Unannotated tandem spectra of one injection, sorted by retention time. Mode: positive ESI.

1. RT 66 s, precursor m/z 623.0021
<mass>269.9345 274.9319 287.9468 289.9412 291.9384 311.9453 331.9540 333.9501 351.9594 353.9567 373.9632 391.9757 393.9709 413.9760 415.9701 455.9878 457.9850 475.9943 477.9905 478.9772 540.0054 541.0089 558.0167 559.0193</mass>
<intensity>5 4 7 7 5 4 17 4 8 4 5 5 27 16 11 22 9 24 38 4 100 12 36 5</intensity>

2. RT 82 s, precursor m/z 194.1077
<mass>97.0054 98.0608 98.0955 107.0495 108.0553 117.9349 135.0439 135.0869 136.0497 137.0521 140.0482 146.0964 149.0557 150.0921 166.9957 169.0323 176.9834 177.9908</mass>
<intensity>4 2 3 48 11 2 100 3 13 2 3 3 2 3 3 2 5 2</intensity>

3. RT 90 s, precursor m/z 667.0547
<mass>351.9601 393.9789 410.8683 415.9781 457.9767 477.9929 482.9734 540.0047 540.0527 558.0373 588.9646 608.0535 622.0284 623.0389 624.0413</mass>
<intensity>2 3 2 1 2 1 2 12 2 2 2 3 100 10 2</intensity>

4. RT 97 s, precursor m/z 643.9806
<mass>251.1405 392.9737 406.7827 468.9581 487.6642 495.0504 518.7025 589.8373 602.0237 603.0076 635.7095</mass>
<intensity>43 30 34 36 46 30 32 30 100 33 33</intensity>

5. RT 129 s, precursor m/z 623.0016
<mass>269.9366 287.9483 289.9422 331.9543 351.9596 353.9550 393.9708 395.9650 413.9768 415.9716 455.9862 457.9828 475.9927 477.9890 540.0062 541.0095 558.0186 559.0203</mass>
<intensity>5 4 7 12 9 6 20 4 14 13 16 5 23 36 100 11 27 4</intensity>

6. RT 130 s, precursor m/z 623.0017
<mass>269.9359 287.9457 289.9433 329.9601 331.9529 351.9599 353.9560 393.9699 395.9643 413.9763 415.9737 455.9868 457.9838 475.9922 477.9886 478.9870 540.0052 541.0090 558.0170</mass>
<intensity>4 6 8 5 13 7 5 19 4 14 12 18 5 22 41 5 100 12 34</intensity>

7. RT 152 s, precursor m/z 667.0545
<mass>125.9938 209.9139 314.9904 371.0255 381.8253 398.7929 412.0269 413.9792 448.8959 491.8472 525.7882 535.7373 540.0109 558.0231 601.6680 622.0301 623.0365 624.0307 624.0794 625.0576 648.7013 650.0112 659.9717</mass>
<intensity>2 2 2 2 2 2 2 2 2 2 2 2 10 2 2 100 18 2 2 3 2 2 2</intensity>

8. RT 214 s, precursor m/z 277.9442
<mass>149.0197 167.9395 168.9242 170.0340 177.0611 191.0774 194.9650 195.0746 204.9455 207.9042 208.9001 215.8972 217.9616 219.9745 220.8628 226.9058 242.9686 244.9240 245.9244 246.9221 260.9743 262.9339 263.9288 264.9224 266.9491</mass>
<intensity>6 7 12 6 5 7 8 10 8 6 26 5 8 6 8 6 11 41 8 9 6 100 11 9 5</intensity>

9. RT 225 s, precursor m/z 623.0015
<mass>269.9338 289.9421 290.9269 291.9371 331.9509 333.9519 351.9607 373.9601 393.9694 395.9687 413.9790 415.9724 455.9883 457.9843 475.9915 477.9892 540.0061 541.0089 558.0150 559.0208</mass>
<intensity>5 8 5 6 9 4 9 5 24 4 12 12 18 6 21 39 100 13 34 5</intensity>

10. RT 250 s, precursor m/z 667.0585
<mass>368.0676 402.8707 475.7605 478.9986 524.2696 540.0046 558.0109 594.7258 622.0275 622.1203 623.0319</mass>
<intensity>2 3 2 2 2 11 3 3 100 4 14</intensity>

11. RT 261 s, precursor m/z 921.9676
<mass>402.9783 453.9555 565.9602 621.9983 622.0381 643.9893 645.9771 652.8386 686.9514 721.0450</mass>
<intensity>100 88 74 83 76 83 70 71 71 74</intensity>

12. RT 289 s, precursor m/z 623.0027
<mass>125.9901 269.9359 287.9443 289.9442 311.9449 329.9568 331.9520 333.9488 349.9610 351.9595 353.9564 393.9712 395.9652 413.9766 415.9730 455.9872 457.9816 475.9913 477.9898 478.9922 540.0057 541.0098 558.0178 559.0202</mass>
<intensity>5 5 4 8 4 4 12 4 4 9 5 23 5 14 14 20 6 21 34 4 100 13 34 4</intensity>

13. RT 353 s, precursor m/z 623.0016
<mass>287.9472 289.9433 331.9536 351.9567 353.9535 393.9696 395.9665 413.9767 415.9694 455.9860 457.9796 475.9928 477.9888 478.9868 540.0060 541.0090 558.0161</mass>
<intensity>5 8 11 10 5 18 5 15 14 21 7 26 43 4 100 15 36</intensity>

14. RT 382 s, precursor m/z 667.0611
<mass>191.0590 372.9826 393.9613 454.7797 475.9893 478.0001 526.8719 529.7972 540.0090 559.0093 622.0308 622.9825 623.0273 624.0318</mass>
<intensity>2 2 3 2 2 3 2 2 11 2 100 4 21 4</intensity>

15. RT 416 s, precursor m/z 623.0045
<mass>287.9464 289.9408 290.9256 291.9379 331.9537 351.9596 353.9553 373.9620 393.9694 395.9691 413.9751 415.9713 455.9865 457.9857 475.9925 477.9868 540.0051 541.0074 558.0151</mass>
<intensity>6 5 5 5 11 9 5 5 23 5 13 13 20 5 21 41 100 11 37</intensity>

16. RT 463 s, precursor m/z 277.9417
<mass>193.1003 202.9794 208.8971 209.8992 214.8678 218.7885 225.9282 226.9112 228.9113 236.9193 244.9200 251.1306 252.1236 252.8965 260.9770 262.9324 263.9303 264.9409</mass>
<intensity>5 5 9 6 5 6 6 9 5 5 11 6 6 5 10 100 11 8</intensity>

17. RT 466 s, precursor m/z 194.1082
<mass>105.0676 107.0486 108.0529 120.0930 135.0431 135.0787 149.1070 151.9375 167.0036 169.0338 171.0187 172.0098 174.0156 175.0067 176.9279 185.9618</mass>
<intensity>11 66 7 6 100 8 5 7 8 5 7 8 5 4 6 5</intensity>

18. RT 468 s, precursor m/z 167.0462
<mass>102.9679 106.0630 115.0079 116.0012 116.9662 120.9716 123.9917 131.0173 131.9883 133.0141 134.0084 134.9756 141.0067 148.9375 149.0327 149.0550 150.0424 151.0220 157.9997</mass>
<intensity>18 12 16 18 13 11 11 16 11 51 12 10 18 11 13 10 13 100 9</intensity>

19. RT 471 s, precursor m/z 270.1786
<mass>141.0919 149.0200 152.1034 155.0816 161.0616 167.0010 169.0825 171.9937 175.1064 176.0906 183.1487 185.0278 191.0107 194.1189 197.0713 211.1452 212.1405 212.2665 226.1443 238.9708 252.9459 253.1625 254.1611 256.9806 257.9951 258.9550</mass>
<intensity>10 8 8 17 7 6 14 6 9 6 36 9 6 7 9 100 18 6 16 5 5 7 12 24 6 7</intensity>

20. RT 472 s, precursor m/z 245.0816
<mass>119.0522 125.0697 127.0482 133.9783 153.1019 154.9382 167.0844 179.0239 179.0946 180.1002 181.0959 182.0999 183.0991 188.0742 209.1140 213.0466 227.0339 229.0127 230.1643</mass>
<intensity>1 17 8 1 12 2 1 1 2 1 100 17 2 1 1 1 7 2 2</intensity>

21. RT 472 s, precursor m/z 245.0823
<mass>97.9707 110.0275 121.0617 125.0708 130.0619 139.0582 153.1061 154.1087 166.9937 169.9501 177.0419 181.0978 182.0987 185.8815 191.0105 199.9734 201.0163 207.9744 209.0237 219.0219 222.9868 227.0361 228.0351 229.0330 229.9207 240.9239</mass>
<intensity>4 4 3 22 3 3 3 4 3 4 3 100 14 4 4 4 3 3 5 3 6 9 8 8 3 3</intensity>

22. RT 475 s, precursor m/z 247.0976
<mass>99.0920 101.0695 127.0505 127.0866 137.1104 138.0894 155.1168 156.1238 156.9410 171.1144 183.1123 183.1426 184.1140 191.0125 198.1216 202.9669 210.9530 213.9276 226.9583 227.0375</mass>
<intensity>9 4 7 26 5 7 35 7 5 4 100 4 9 9 5 5 5 4 4 6</intensity>

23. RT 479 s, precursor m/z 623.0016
<mass>245.9345 267.9403 269.9364 287.9475 289.9425 291.9374 311.9471 329.9573 331.9512 351.9597 353.9547 373.9621 393.9700 413.9768 415.9705 455.9881 457.9852 475.9923 477.9897 478.9865 540.0051 541.0057 558.0164</mass>
<intensity>4 4 5 5 10 5 4 5 12 7 6 5 22 19 16 23 5 23 38 5 100 11 34</intensity>

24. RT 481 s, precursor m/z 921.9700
<mass>206.0443 298.0853 329.9942 563.1564 577.2706 588.2993 622.0421 645.6894 645.8674 649.0884 657.1159 685.1409 710.4428 736.1358 791.9740 795.8036 796.1183</mass>
<intensity>41 100 29 33 26 27 37 38 26 33 38 27 28 27 38 40 35</intensity>

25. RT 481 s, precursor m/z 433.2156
<mass>112.0735 121.0320 152.0944 171.0900 183.1023 192.0614 205.1405 215.0732 219.1127 221.1644 222.1481 233.0883 249.1562 250.1507 252.1501 264.0461 266.1281 268.1468 276.0201 281.1312 284.1405 349.9847 360.0292 370.1617 387.1935 388.1759 389.1802 390.1932</mass>
<intensity>15 7 8 6 14 6 6 6 6 7 32 6 20 6 6 7 7 6 6 6 6 6 6 7 100 52 12 11</intensity>

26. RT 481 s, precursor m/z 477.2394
<mass>112.0820 124.0543 137.0707 163.1124 165.1281 168.0698 181.1273 192.1187 193.1600 201.1312 212.1315 220.9420 223.1588 245.7329 248.1672 263.1158 267.1082 276.1563 277.9824 294.1721 336.8373 377.1263 386.2018 388.1597 432.2013 433.2024 434.2042 436.1277</mass>
<intensity>10 10 9 18 8 10 9 9 9 8 8 8 8 8 9 8 10 10 7 37 8 7 9 8 100 30 18 11</intensity>

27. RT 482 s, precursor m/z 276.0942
<mass>96.0433 97.0211 98.0603 109.0304 109.9877 110.0602 126.0553 132.0704 136.1103 138.0541 144.0678 145.0673 147.0904 148.9755 160.1036 167.0329 170.0649 226.9115 240.9645 244.9246 257.0106 258.9810 259.9724 260.9040 260.9630 262.9324 263.9301 266.0811</mass>
<intensity>10 6 11 10 5 7 26 13 7 100 12 7 42 5 5 7 6 8 9 10 6 14 6 5 8 26 7 5</intensity>

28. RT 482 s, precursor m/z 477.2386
<mass>103.1250 112.0759 128.0572 128.9646 135.1204 138.0585 148.0326 163.1107 181.1250 191.1053 205.9438 208.1334 236.1236 238.1427 266.1716 294.1663 295.1706 311.1677 318.1081 339.2343 344.1485 351.1431 371.1828 388.2207 414.1896 432.2063 433.2108 434.2018</mass>
<intensity>5 9 6 4 5 15 5 9 6 7 7 5 6 6 8 27 11 5 4 7 6 6 5 7 15 100 19 8</intensity>

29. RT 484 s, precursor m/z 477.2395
<mass>129.0991 145.0582 165.0182 167.0912 177.9860 185.0901 189.0858 191.1022 197.0862 199.1275 203.1053 214.0860 217.1363 236.1255 248.1596 265.1358 276.1620 290.8954 294.1671 312.6792 313.1830 339.2260 386.2041 432.2043 433.2049 434.2064 436.9384 456.1740</mass>
<intensity>4 5 5 5 5 4 9 5 5 5 5 5 5 4 5 5 9 6 30 6 6 6 8 100 16 11 5 5</intensity>

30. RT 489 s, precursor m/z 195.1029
<mass>96.0345 98.0621 99.0632 107.0502 121.0636 135.0415 139.1055 151.1264 152.0946 163.0215 176.9754 193.0847</mass>
<intensity>6 100 6 4 4 21 4 4 9 6 4 5</intensity>

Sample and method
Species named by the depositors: Colostethus panamansis
MS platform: maXis
Sample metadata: setting: ventral skin; extract: ethyl acetate; medium: R2A broth
Study: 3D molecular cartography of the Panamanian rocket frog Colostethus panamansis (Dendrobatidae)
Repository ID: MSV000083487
